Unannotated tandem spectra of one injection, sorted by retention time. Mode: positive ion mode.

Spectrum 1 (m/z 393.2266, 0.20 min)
(71.087,73) (98.979,43) (100.114,62) (113.059,158) (114.067,97) (149.022,999) (150.026,155) (167.035,150) (194.909,137) (195.037,91)
(212.920,248) (226.943,44) (232.979,166) (245.881,45) (254.930,46) (254.991,46) (270.872,107) (270.960,143) (271.948,113) (272.943,341)
(279.166,79) (290.960,62) (293.003,161) (308.877,51) (314.862,64) (314.925,77) (315.136,90) (321.905,58) (332.871,99) (332.928,66)
(332.950,198) (332.963,79) (332.985,66) (356.823,55) (358.215,82) (375.288,84)

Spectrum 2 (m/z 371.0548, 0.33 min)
(59.059,154) (93.012,30) (111.041,49) (114.951,33) (116.964,424) (118.976,34) (129.052,192) (147.047,56) (149.901,38) (165.973,79)
(192.978,64) (195.027,999) (210.860,22) (232.983,23) (266.983,75) (268.253,592) (292.994,263) (310.994,190) (313.000,136) (328.991,112)
(348.876,29) (353.018,29)

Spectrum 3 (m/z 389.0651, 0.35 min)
(71.037,58) (88.064,54) (105.091,24) (116.967,135) (134.975,20) (177.043,999) (194.070,46) (195.035,433) (230.046,107) (283.051,332)
(336.052,112) (371.050,98) (372.229,47) (389.067,24)

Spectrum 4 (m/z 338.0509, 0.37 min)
(71.039,240) (73.034,58) (88.065,223) (90.061,37) (105.091,50) (124.043,47) (126.043,27) (141.067,38) (177.043,999) (179.039,955)
(194.069,39) (196.073,47) (230.045,39) (232.041,72) (232.056,23) (285.045,191)

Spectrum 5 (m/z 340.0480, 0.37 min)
(71.037,124) (73.037,65) (88.064,136) (90.061,91) (105.090,29) (126.038,24) (177.044,294) (179.041,999) (181.038,338) (196.065,28)
(232.043,60) (234.040,27) (285.046,45) (287.044,84)

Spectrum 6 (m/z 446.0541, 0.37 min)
(88.063,124) (90.058,42) (107.092,69) (112.895,141) (114.891,71) (177.045,576) (179.041,999) (181.036,193) (185.962,437) (230.046,50)
(232.056,34) (234.064,203) (283.048,223) (285.040,354) (287.043,476) (301.878,211) (303.876,424) (338.056,386) (339.848,163) (340.051,448)
(347.081,124)

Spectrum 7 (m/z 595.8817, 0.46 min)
(112.895,54) (136.941,752) (137.943,109) (176.879,59) (210.864,46) (218.943,378) (219.947,265) (234.917,642) (235.923,228) (292.874,54)
(294.885,65) (300.945,253) (300.960,77) (301.948,143) (308.848,111) (316.919,947) (317.925,648) (332.897,400) (333.894,145) (334.891,69)
(398.923,126) (399.895,152) (399.927,268) (406.819,57) (414.894,116) (415.901,314) (466.787,68) (488.837,56) (496.904,188) (496.928,56)
(497.902,999) (506.830,57) (513.886,57) (528.838,58) (564.808,45) (595.877,827)

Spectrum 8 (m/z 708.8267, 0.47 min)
(136.939,335) (176.873,34) (218.942,184) (234.917,735) (316.920,500) (332.894,717) (370.846,21) (374.838,21) (414.896,441) (430.878,75)
(512.874,853) (528.849,259) (610.851,999) (648.783,21) (708.823,336)

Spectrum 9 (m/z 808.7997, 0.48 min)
(136.940,74) (176.876,142) (218.946,85) (234.918,272) (236.915,158) (316.918,353) (318.920,235) (332.894,419) (334.866,63) (334.894,404)
(356.855,432) (356.868,83) (372.828,199) (414.903,454) (416.869,70) (416.890,275) (430.877,71) (432.865,71) (454.837,366) (514.791,285)
(514.877,424) (528.846,237) (530.850,290) (552.801,269) (610.850,155) (612.823,170) (612.847,362) (628.829,258) (650.720,219) (650.789,623)
(710.610,122) (710.798,405) (710.851,122) (748.763,999) (748.867,94) (808.796,746)

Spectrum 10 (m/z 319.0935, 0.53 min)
(94.929,94) (112.896,19) (122.924,77) (136.940,299) (138.938,501) (160.899,23) (170.120,12) (176.880,78) (176.935,72) (185.133,49)
(198.958,102) (218.952,67) (220.905,40) (220.939,220) (234.913,42) (236.913,174) (236.947,14) (259.067,102) (274.911,180) (319.098,999)

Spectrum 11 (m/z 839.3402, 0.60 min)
(425.135,280) (453.166,999) (839.339,131)

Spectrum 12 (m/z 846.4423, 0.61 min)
(119.086,122) (135.080,36) (281.139,71) (415.211,999) (432.237,444) (846.440,174)

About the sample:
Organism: Mus musculus
Study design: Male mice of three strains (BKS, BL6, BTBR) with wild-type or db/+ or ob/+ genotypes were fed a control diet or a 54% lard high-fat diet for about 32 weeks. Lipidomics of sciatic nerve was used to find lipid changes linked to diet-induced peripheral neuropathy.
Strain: BL6 (C57BL/6J)
Material: sciatic nerve
Method: QTOF positive mode
Treatment: control diet
Time: 36 weeks of age
Genotype: db/+ heterozygote
Project: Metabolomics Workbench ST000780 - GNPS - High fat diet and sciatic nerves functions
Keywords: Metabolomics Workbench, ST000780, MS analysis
